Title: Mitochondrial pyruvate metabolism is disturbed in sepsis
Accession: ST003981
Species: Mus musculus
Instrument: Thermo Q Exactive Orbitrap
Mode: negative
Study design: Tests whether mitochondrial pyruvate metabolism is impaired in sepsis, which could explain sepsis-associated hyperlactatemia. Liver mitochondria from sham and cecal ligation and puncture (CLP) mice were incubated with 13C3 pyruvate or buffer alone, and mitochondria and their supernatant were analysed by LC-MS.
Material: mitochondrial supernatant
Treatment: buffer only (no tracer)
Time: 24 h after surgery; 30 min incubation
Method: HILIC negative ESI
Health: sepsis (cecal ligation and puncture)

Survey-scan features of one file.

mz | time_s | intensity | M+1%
234.113 | 1484 | 5.6e5 | -
166.124 | 1484 | 5.4e5 | -
225.132 | 1484 | 4.7e5 | -
322.159 | 1484 | 3.7e5 | -
140.144 | 1484 | 3.7e5 | -
184.134 | 1484 | 3.2e6 | -
320.162 | 1484 | 1.1e6 | -
112.001 | 1484 | 2.9e5 | -
292.154 | 1485 | 9.6e5 | -
242.175 | 1486 | 7.1e6 | 14
283.238 | 1486 | 1.4e6 | -
328.175 | 1486 | 9.8e5 | -
454.280 | 1486 | 3.5e5 | -
331.230 | 1486 | 3.0e5 | -
344.206 | 1486 | 5.4e6 | 19
267.178 | 1486 | 1.5e6 | -
306.181 | 1486 | 6.5e5 | -
270.206 | 1487 | 1.4e6 | -
370.185 | 1487 | 1.4e6 | 21
167.071 | 1487 | 6.5e5 | -
372.201 | 1487 | 5.7e5 | -
456.295 | 1487 | 4.4e5 | -
185.137 | 1487 | 3.5e5 | -
267.142 | 1487 | 3.3e5 | -
328.230 | 1487 | 3.1e5 | -
210.077 | 1487 | 3.8e5 | -
510.391 | 1487 | 3.2e5 | -
344.261 | 1488 | 7.3e5 | -
345.274 | 1488 | 6.1e5 | -
357.310 | 1488 | 3.7e5 | -
297.188 | 1488 | 1.7e6 | -
340.138 | 1488 | 9.3e5 | -
289.164 | 1488 | 9.2e5 | -
227.176 | 1488 | 3.2e5 | -
241.144 | 1488 | 3.1e5 | -
271.154 | 1488 | 3.1e5 | -
266.139 | 1489 | 2.0e6 | -
138.092 | 1489 | 6.8e5 | -
267.207 | 1489 | 6.7e5 | -
343.258 | 1490 | 3.7e6 | -
213.149 | 1490 | 8.6e5 | -
411.121 | 1490 | 5.9e5 | -
169.050 | 1490 | 3.4e5 | -
324.143 | 1490 | 8.9e5 | -
313.183 | 1490 | 6.8e5 | -
285.253 | 1491 | 5.7e5 | -
157.100 | 1491 | 3.6e5 | -
261.196 | 1491 | 3.0e5 | -
225.160 | 1491 | 5.9e5 | -
303.199 | 1491 | 3.7e5 | -
226.151 | 1492 | 5.2e5 | -
243.170 | 1492 | 3.9e6 | 13
312.199 | 1492 | 3.0e6 | -
255.207 | 1492 | 6.5e5 | -
361.196 | 1494 | 3.1e5 | -
340.174 | 1494 | 7.1e5 | -
343.185 | 1495 | 2.9e5 | -
315.227 | 1495 | 7.4e5 | -
296.149 | 1496 | 1.5e6 | -
329.206 | 1496 | 9.9e5 | -
341.206 | 1496 | 7.2e5 | -
312.180 | 1496 | 4.2e6 | -
238.108 | 1496 | 3.4e6 | 12
306.133 | 1496 | 6.6e5 | -
323.196 | 1496 | 4.6e5 | -
226.151 | 1496 | 4.1e5 | -
398.126 | 1496 | 3.7e5 | -
402.296 | 1496 | 3.7e5 | -
375.276 | 1498 | 1.3e6 | 20
209.118 | 1498 | 7.2e5 | -
334.177 | 1498 | 4.5e5 | -
300.208 | 1498 | 3.9e5 | -
156.106 | 1498 | 4.0e5 | -
220.097 | 1499 | 6.4e5 | -
237.160 | 1499 | 4.7e5 | -
339.299 | 1499 | 4.5e6 | 22
556.360 | 1499 | 4.9e5 | -
427.317 | 1500 | 4.2e5 | -
236.095 | 1500 | 4.1e5 | -
312.144 | 1500 | 3.0e5 | -
229.163 | 1500 | 1.8e6 | -
377.274 | 1501 | 3.8e5 | -
268.154 | 1502 | 4.5e6 | -
509.359 | 1502 | 1.9e6 | 30
178.123 | 1502 | 3.6e5 | -
574.386 | 1502 | 3.2e5 | -
348.235 | 1502 | 3.7e5 | -
315.199 | 1502 | 3.4e5 | -
269.158 | 1503 | 6.9e5 | -
153.092 | 1503 | 6.1e5 | -
225.149 | 1503 | 5.0e5 | -
143.108 | 1504 | 6.1e6 | 9
254.175 | 1504 | 4.6e6 | 16
347.232 | 1504 | 1.7e6 | -
252.196 | 1504 | 1.5e6 | -
318.182 | 1504 | 9.6e5 | -
321.180 | 1504 | 6.6e5 | -
322.164 | 1504 | 4.9e5 | -
483.307 | 1504 | 3.6e5 | -
352.156 | 1504 | 8.7e5 | -
277.191 | 1504 | 5.2e5 | -
320.179 | 1504 | 3.1e5 | -
199.145 | 1506 | 3.8e5 | -
356.078 | 1506 | 3.5e5 | -
393.201 | 1506 | 3.1e5 | -
165.128 | 1506 | 3.1e5 | -
253.167 | 1507 | 5.3e5 | -
255.170 | 1508 | 4.9e5 | -
407.254 | 1508 | 4.7e5 | -
354.190 | 1509 | 2.7e6 | 19
294.134 | 1509 | 3.8e5 | -
338.159 | 1509 | 3.7e5 | -
401.264 | 1509 | 3.2e5 | -
345.201 | 1510 | 3.0e5 | -
99.009 | 1511 | 8.6e5 | -
239.176 | 1511 | 6.0e5 | -
279.170 | 1511 | 3.1e5 | -
98.025 | 1511 | 3.1e5 | -
222.113 | 1511 | 1.4e6 | -
367.295 | 1511 | 8.5e5 | -
413.264 | 1512 | 6.2e5 | -
187.134 | 1513 | 3.8e5 | -
320.185 | 1513 | 3.6e5 | -
303.227 | 1513 | 1.1e6 | -
295.237 | 1513 | 4.5e5 | -
397.233 | 1513 | 3.6e5 | -
285.189 | 1514 | 4.6e5 | -
356.261 | 1514 | 3.8e5 | -
230.175 | 1514 | 3.4e5 | -
254.103 | 1514 | 3.0e5 | -
325.175 | 1514 | 3.0e5 | -
375.212 | 1514 | 3.7e5 | -
357.237 | 1515 | 1.9e6 | 20
522.354 | 1515 | 5.7e5 | -
265.191 | 1515 | 3.1e5 | -
86.061 | 1515 | 3.1e5 | -
285.217 | 1515 | 3.0e5 | -
295.201 | 1515 | 4.8e6 | 18
284.185 | 1516 | 2.7e6 | -
348.192 | 1516 | 8.8e5 | -
201.149 | 1516 | 4.8e5 | -
412.142 | 1516 | 4.2e5 | -
208.101 | 1516 | 4.0e5 | -
299.196 | 1516 | 3.6e5 | -
265.131 | 1516 | 3.5e5 | -
239.148 | 1516 | 3.4e5 | -
250.217 | 1516 | 3.1e5 | -
284.149 | 1517 | 2.5e6 | 15
539.370 | 1517 | 1.3e6 | -
309.180 | 1517 | 3.0e5 | -
296.185 | 1517 | 9.7e6 | -
94.981 | 1517 | 6.9e5 | -
344.169 | 1517 | 4.8e5 | -
241.191 | 1518 | 9.9e5 | -
298.220 | 1518 | 3.3e5 | -
625.443 | 1518 | 8.3e5 | -
540.373 | 1518 | 4.0e5 | -
372.321 | 1518 | 3.4e5 | -
305.222 | 1518 | 3.2e5 | -
301.212 | 1519 | 9.4e5 | -
351.263 | 1519 | 7.0e5 | -
185.118 | 1519 | 3.2e5 | -
394.220 | 1519 | 3.1e5 | -
297.217 | 1519 | 2.0e6 | -
328.247 | 1519 | 4.7e5 | -
252.160 | 1520 | 1.9e6 | -
280.154 | 1520 | 1.0e6 | -
209.105 | 1521 | 1.6e6 | -
312.126 | 1521 | 1.2e6 | -
207.150 | 1521 | 8.4e5 | -
355.294 | 1521 | 5.9e5 | -
304.194 | 1522 | 4.0e5 | -
194.082 | 1522 | 3.8e5 | -
154.124 | 1523 | 1.1e6 | -
228.150 | 1523 | 3.0e5 | -
553.385 | 1523 | 1.4e6 | 27
536.370 | 1523 | 4.0e5 | -
253.163 | 1523 | 3.4e5 | -
271.173 | 1523 | 3.2e5 | -
303.191 | 1524 | 2.6e6 | -
467.312 | 1524 | 1.1e6 | -
244.174 | 1524 | 4.8e5 | -
521.359 | 1524 | 3.0e5 | -
98.061 | 1525 | 4.1e6 | -
184.170 | 1525 | 1.6e6 | -
236.201 | 1525 | 6.1e5 | -
537.354 | 1525 | 3.7e5 | -
355.258 | 1526 | 1.5e6 | -
253.144 | 1526 | 1.2e6 | -
413.300 | 1526 | 1.1e6 | 27
257.186 | 1526 | 3.5e6 | -
317.206 | 1526 | 1.5e6 | 18
481.327 | 1526 | 1.1e6 | 29
171.122 | 1526 | 7.1e5 | -
264.243 | 1526 | 6.7e5 | -
484.338 | 1526 | 6.4e5 | -
233.118 | 1527 | 2.1e6 | -
498.354 | 1527 | 8.1e5 | 32
524.378 | 1527 | 4.8e5 | -
425.337 | 1527 | 6.8e6 | 26
